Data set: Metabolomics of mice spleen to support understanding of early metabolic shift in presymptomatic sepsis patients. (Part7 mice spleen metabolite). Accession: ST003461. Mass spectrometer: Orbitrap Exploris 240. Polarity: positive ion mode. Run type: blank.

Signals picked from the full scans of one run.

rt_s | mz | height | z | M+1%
740 | 244.227 | 6.3e4 | - | -
740 | 285.206 | 6.1e4 | - | -
740 | 267.268 | 5.7e4 | - | -
740 | 642.479 | 2.2e5 | - | -
740 | 434.852 | 8.2e4 | - | -
740 | 113.096 | 7.5e4 | - | -
740 | 193.970 | 6.0e4 | - | -
741 | 422.348 | 1.1e5 | - | -
741 | 309.240 | 1.1e5 | - | -
741 | 587.868 | 8.9e4 | - | -
741 | 402.358 | 7.6e4 | - | -
741 | 313.177 | 7.4e4 | - | -
741 | 187.133 | 6.4e4 | - | -
741 | 601.374 | 6.3e4 | - | -
741 | 268.227 | 5.8e4 | - | -
742 | 482.405 | 2.7e5 | - | -
742 | 474.415 | 1.2e5 | - | -
742 | 143.070 | 8.0e4 | - | -
742 | 121.101 | 7.5e4 | - | -
742 | 143.107 | 6.6e4 | - | -
742 | 291.195 | 6.4e4 | - | -
742 | 319.284 | 6.4e4 | - | -
742 | 150.112 | 5.7e4 | - | -
742 | 565.855 | 7.8e4 | - | -
742 | 172.170 | 5.9e4 | - | -
742 | 502.840 | 5.6e4 | - | -
743 | 598.452 | 2.9e5 | 1 | 28
743 | 135.969 | 5.5e4 | - | -
744 | 477.302 | 9.2e4 | - | -
744 | 300.290 | 8.1e4 | - | -
744 | 483.409 | 7.2e4 | - | -
744 | 285.298 | 9.6e4 | - | -
744 | 415.211 | 7.7e4 | - | -
744 | 246.862 | 7.3e4 | - | -
744 | 513.416 | 6.0e4 | - | -
745 | 385.379 | 1.9e5 | - | -
745 | 306.300 | 7.3e4 | - | -
745 | 470.812 | 5.8e4 | - | -
745 | 237.148 | 5.5e4 | - | -
746 | 479.371 | 3.6e5 | 1 | 29
746 | 438.379 | 2.8e5 | - | -
746 | 323.916 | 9.9e4 | - | -
746 | 518.812 | 8.4e4 | - | -
746 | 199.133 | 7.2e4 | - | -
746 | 154.123 | 6.6e4 | - | -
746 | 397.271 | 5.4e4 | - | -
746 | 337.932 | 5.2e4 | - | -
746 | 289.274 | 3.1e5 | - | -
746 | 427.303 | 2.1e5 | - | -
746 | 377.326 | 1.3e5 | - | -
746 | 466.374 | 1.2e5 | - | -
746 | 639.398 | 8.5e4 | - | -
746 | 595.371 | 6.3e4 | - | -
747 | 439.378 | 2.5e5 | - | -
747 | 394.353 | 2.3e5 | - | -
747 | 350.327 | 1.8e5 | - | -
747 | 144.983 | 8.4e4 | - | -
747 | 331.889 | 8.2e4 | - | -
747 | 296.899 | 8.1e4 | - | -
747 | 472.780 | 7.7e4 | - | -
747 | 136.990 | 7.3e4 | - | -
747 | 380.337 | 6.5e4 | - | -
747 | 471.796 | 6.1e4 | - | -
748 | 554.428 | 2.3e5 | 1 | 35
748 | 543.842 | 7.8e4 | - | -
748 | 127.075 | 7.7e4 | - | -
748 | 284.267 | 6.0e4 | - | -
748 | 333.300 | 2.3e5 | - | -
748 | 521.773 | 7.1e4 | - | -
748 | 89.964 | 6.7e4 | - | -
748 | 225.110 | 5.9e4 | - | -
748 | 287.269 | 5.6e4 | - | -
748 | 678.516 | 5.4e4 | - | -
749 | 440.382 | 7.5e4 | - | -
749 | 287.149 | 6.8e4 | - | -
749 | 469.329 | 6.5e4 | - | -
750 | 348.275 | 2.4e5 | - | -
750 | 557.348 | 9.6e4 | - | -
750 | 337.272 | 7.7e4 | - | -
750 | 177.956 | 7.2e4 | - | -
750 | 369.384 | 6.7e4 | - | -
750 | 237.221 | 6.6e4 | - | -
750 | 495.345 | 6.1e4 | - | -
750 | 148.977 | 5.4e4 | - | -
750 | 249.206 | 8.5e4 | - | -
750 | 538.539 | 6.8e4 | - | -
751 | 237.185 | 6.1e4 | - | -
751 | 684.203 | 5.8e4 | - | -
752 | 361.222 | 6.6e4 | - | -
752 | 600.698 | 6.5e4 | - | -
752 | 511.404 | 6.4e4 | - | -
752 | 267.268 | 6.3e4 | - | -
752 | 213.185 | 6.3e4 | - | -
752 | 97.101 | 8.0e4 | - | -
752 | 213.160 | 6.8e4 | - | -
752 | 347.126 | 6.3e4 | - | -
754 | 510.400 | 2.2e5 | - | -
754 | 760.580 | 1.0e5 | - | -
754 | 86.060 | 8.7e4 | - | -
754 | 495.224 | 8.7e4 | - | -
754 | 135.117 | 8.3e4 | - | -
754 | 315.134 | 6.6e4 | - | -
754 | 517.778 | 8.3e4 | - | -
754 | 573.359 | 7.2e4 | - | -
754 | 193.159 | 6.0e4 | - | -
755 | 365.303 | 7.8e4 | - | -
755 | 287.269 | 5.6e4 | - | -
755 | 256.300 | 5.6e4 | - | -
756 | 359.243 | 7.9e4 | - | -
756 | 556.442 | 5.7e4 | - | -
756 | 716.552 | 1.4e5 | 1 | 43
756 | 200.165 | 9.7e4 | - | -
756 | 103.075 | 5.8e4 | - | -
756 | 187.096 | 5.7e4 | - | -
756 | 185.154 | 5.4e4 | - | -
757 | 466.374 | 1.6e5 | - | -
757 | 513.416 | 8.4e4 | - | -
757 | 184.133 | 6.2e4 | - | -
757 | 496.421 | 4.8e4 | - | -
758 | 253.180 | 8.2e4 | - | -
758 | 300.290 | 7.2e4 | - | -
758 | 139.075 | 7.0e4 | - | -
758 | 213.160 | 6.6e4 | - | -
758 | 193.970 | 6.2e4 | - | -
758 | 288.290 | 5.7e4 | - | -
758 | 313.310 | 5.5e4 | - | -
758 | 445.289 | 7.6e4 | - | -
758 | 136.990 | 7.4e4 | - | -
758 | 153.127 | 7.3e4 | - | -
759 | 477.301 | 8.3e4 | - | -
759 | 269.211 | 7.8e4 | - | -
759 | 470.812 | 7.7e4 | - | -
759 | 163.075 | 6.9e4 | - | -
759 | 168.102 | 6.3e4 | - | -
760 | 103.050 | 7.3e4 | - | -
760 | 70.073 | 6.6e4 | - | -
760 | 197.117 | 6.4e4 | - | -
761 | 672.525 | 2.1e5 | 1 | 45
761 | 546.488 | 1.0e5 | - | -
761 | 503.799 | 6.7e4 | - | -
762 | 804.489 | 1.1e5 | - | -
762 | 579.362 | 8.0e4 | - | -
762 | 246.178 | 7.1e4 | - | -
762 | 121.101 | 7.0e4 | - | -
762 | 397.271 | 5.7e4 | - | -
762 | 225.185 | 5.4e4 | - | -
763 | 628.499 | 2.9e5 | - | -
763 | 347.125 | 7.2e4 | - | -
763 | 244.227 | 6.4e4 | - | -
763 | 326.147 | 6.0e4 | - | -
763 | 89.964 | 5.9e4 | - | -
763 | 135.969 | 5.8e4 | - | -
763 | 187.096 | 5.4e4 | - | -
763 | 152.969 | 5.2e4 | - | -
763 | 125.032 | 1.1e5 | - | -
763 | 481.817 | 8.3e4 | - | -
763 | 543.842 | 7.5e4 | - | -
763 | 253.143 | 7.5e4 | - | -
763 | 154.123 | 6.3e4 | - | -
764 | 614.572 | 6.5e4 | - | -
764 | 185.154 | 6.4e4 | - | -
764 | 518.813 | 6.1e4 | - | -
765 | 629.503 | 1.2e5 | - | -
765 | 415.211 | 7.0e4 | - | -
765 | 211.094 | 5.6e4 | - | -
765 | 157.084 | 5.4e4 | - | -
765 | 584.473 | 3.9e5 | 1 | 36
765 | 129.048 | 7.6e4 | - | -
765 | 143.107 | 7.5e4 | - | -
765 | 538.538 | 6.3e4 | - | -
765 | 471.795 | 6.0e4 | - | -
766 | 220.935 | 6.6e4 | - | -
766 | 278.246 | 6.1e4 | - | -
766 | 440.870 | 5.0e4 | - | -
767 | 469.329 | 7.6e4 | - | -
767 | 207.159 | 7.3e4 | - | -
767 | 192.008 | 7.2e4 | - | -
767 | 230.890 | 5.6e4 | - | -
767 | 187.133 | 7.6e4 | - | -
767 | 88.022 | 6.9e4 | - | -
767 | 218.211 | 6.1e4 | - | -
768 | 285.221 | 1.1e5 | - | -
768 | 691.350 | 7.2e4 | - | -
768 | 109.065 | 6.0e4 | - | -
769 | 119.086 | 6.3e4 | - | -
769 | 106.086 | 5.6e4 | - | -
769 | 172.170 | 7.7e4 | - | -
769 | 434.852 | 7.7e4 | - | -
769 | 684.297 | 7.3e4 | - | -
769 | 521.828 | 7.2e4 | - | -
769 | 143.070 | 5.7e4 | - | -
770 | 237.185 | 7.1e4 | - | -
770 | 365.303 | 6.7e4 | - | -
770 | 601.374 | 6.3e4 | - | -
771 | 448.350 | 7.2e4 | - | -
771 | 331.889 | 6.6e4 | - | -
771 | 136.990 | 6.0e4 | - | -
771 | 328.011 | 5.3e4 | - | -
771 | 244.191 | 6.4e4 | - | -
771 | 73.969 | 6.0e4 | - | -
